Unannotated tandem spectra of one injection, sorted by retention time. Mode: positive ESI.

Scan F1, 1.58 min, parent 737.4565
160.0384 20
335.0950 20
560.3974 20
719.4252 60
719.4365 60
737.4550 100

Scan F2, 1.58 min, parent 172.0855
67.0593 60
77.0380 20
79.0553 20
81.0746 20
125.0802 20
128.0459 20
134.0652 80
134.0734 20
136.0691 100
144.0795 20
145.0730 40
154.0705 40
154.0845 20
155.0576 60

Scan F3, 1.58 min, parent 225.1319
43.0175 100
55.0517 100
67.0547 100
88.0709 100
218.2045 100

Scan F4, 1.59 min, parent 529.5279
122.0608 40
256.2625 100
284.2968 20
408.2807 20

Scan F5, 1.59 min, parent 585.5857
284.3015 50
299.1523 100
371.2249 100
372.2355 50
399.0150 50
583.7453 50

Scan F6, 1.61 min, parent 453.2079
81.0708 50
89.0601 50
90.0615 50
133.0811 100
134.0848 50
210.1862 50
239.1494 50
240.1587 50
393.0198 50

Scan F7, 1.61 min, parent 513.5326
133.0811 5
228.2416 9
256.2582 100
284.2946 87
312.3068 5
312.3242 5
327.2193 5
513.5319 52

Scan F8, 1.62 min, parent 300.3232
45.0332 5
63.0074 6
77.0195 5
89.0574 14
136.0609 100
137.0643 15
147.0261 5
168.1144 5

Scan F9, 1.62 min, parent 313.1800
91.0510 100
109.1081 50
136.0609 100
141.1262 50
267.1098 50

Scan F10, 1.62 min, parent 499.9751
261.0175 50
399.0181 50
414.9808 50
414.9951 100
415.0266 50

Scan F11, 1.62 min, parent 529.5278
122.0624 9
122.0717 17
256.2627 35
284.3017 17
300.2764 9
300.3056 9
408.2867 9
529.5256 100

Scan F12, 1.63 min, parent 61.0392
44.0149 100

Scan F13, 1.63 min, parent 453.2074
210.1821 11
453.2052 100

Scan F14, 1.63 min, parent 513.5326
45.0341 6
89.0534 6
133.0795 6
228.2140 6
228.2310 12
228.2416 6
256.2581 92
284.2945 100
312.3166 12
312.3266 6
312.3415 12
328.1986 6
513.5381 69

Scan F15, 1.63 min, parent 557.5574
89.0561 32
136.0642 16
256.2626 48
284.2850 32
372.2085 16
513.5063 16
557.5538 100

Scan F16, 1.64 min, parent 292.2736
56.0446 16
59.0666 16
74.0579 31
75.0578 16
88.0788 47
89.0826 16
90.0788 31
106.0677 16
145.0985 16
157.0641 16
160.1060 62
160.1185 31
230.2309 16
242.2363 16
243.2434 16
244.2482 100
274.2604 16
292.2704 84

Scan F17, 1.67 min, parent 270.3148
41.0371 100
43.0525 100
57.0356 100
57.0696 100
71.0809 100
98.9884 100
134.0570 100
199.0828 100
201.0525 100

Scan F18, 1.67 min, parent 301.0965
45.0313 12
61.0123 12
89.0613 24
97.0214 12
107.0962 12
121.0985 12
134.0879 12
136.0641 81
137.0641 100
241.0762 12
265.2616 12
270.3206 24
283.2834 12

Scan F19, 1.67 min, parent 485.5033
228.2329 6
228.2393 4
256.2602 100
284.2872 4
485.5068 16

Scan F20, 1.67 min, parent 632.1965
136.0575 31
163.0370 10
256.2624 10
298.0861 52
298.1007 100
389.1261 10
559.1671 10

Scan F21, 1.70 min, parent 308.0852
56.0487 34
57.0314 34
71.0702 34
83.0834 34
86.0920 34
101.0599 100
109.1007 34
128.0983 34
132.1052 34
143.0658 34
146.1089 66
157.0798 34
176.0382 66
176.0624 34
176.0848 34
202.2018 34
224.1161 34
246.2307 66
246.2483 34

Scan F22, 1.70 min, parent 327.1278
45.0313 52
77.0355 5
89.0600 100
98.9842 54
100.0510 25
114.0581 10
124.0513 5
133.0842 13
153.0673 8
171.0770 5
178.0557 5
195.0723 5
195.0840 8
208.0766 5
215.0173 17
215.0440 5
228.0885 5
229.1041 5
233.0280 5
236.0645 5
251.0500 8
264.0613 8
264.0865 5

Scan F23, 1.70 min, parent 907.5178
283.0114 52
647.5147 52
822.5511 100

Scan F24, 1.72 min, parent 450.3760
79.0527 25
170.0767 25
202.0999 25
212.2302 25
229.0956 25
256.2533 25
300.2760 50
300.3052 50
344.3123 100
388.3475 25
388.3586 25
433.2017 25
433.2427 25

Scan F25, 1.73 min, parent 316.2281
58.0621 33
101.0627 33
106.0863 67
110.0316 67
130.0635 33
134.0488 33
136.0525 33
152.0432 33
152.1177 100
157.1043 33
256.1114 67
270.2209 33
271.1180 33

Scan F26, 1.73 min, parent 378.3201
70.0668 25
74.0578 50
129.0159 25
146.1173 25
228.2327 50
272.2575 100
300.1662 25
316.2746 50
316.2996 50
342.1513 25

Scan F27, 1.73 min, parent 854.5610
184.0645 33
184.0797 33
305.9664 67
795.5081 100

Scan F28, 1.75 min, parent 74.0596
41.0263 67
42.0114 67
42.0342 100
42.0388 33
43.0221 33
44.0522 67
45.0313 33
46.0688 33
56.0508 67
57.0399 100
58.0279 33
59.0331 33
74.0615 67

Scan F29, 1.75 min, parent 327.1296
45.0350 54
89.0586 54
96.0535 14
98.9842 100
100.0524 68
114.0521 41
133.0923 27
153.0708 27
174.9864 14
195.0958 27
215.0214 14
251.0367 14

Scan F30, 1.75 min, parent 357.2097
45.0322 7
89.0626 7
109.0288 11
141.0643 7
154.9962 18
169.0630 7
181.0685 7
182.0247 18
197.0635 11
198.0471 18
211.0792 7
213.0540 7
243.0832 14
243.0920 11
245.0964 7
257.0976 11
259.0412 7
259.1136 7
261.0194 7
262.0171 18
262.0284 11
263.0189 100
269.0352 7
271.0789 7
273.0862 14
274.0996 11
275.1078 7

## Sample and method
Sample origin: Homo sapiens
Mass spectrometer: ABI Sciex 6600 TripleTOF
Sample: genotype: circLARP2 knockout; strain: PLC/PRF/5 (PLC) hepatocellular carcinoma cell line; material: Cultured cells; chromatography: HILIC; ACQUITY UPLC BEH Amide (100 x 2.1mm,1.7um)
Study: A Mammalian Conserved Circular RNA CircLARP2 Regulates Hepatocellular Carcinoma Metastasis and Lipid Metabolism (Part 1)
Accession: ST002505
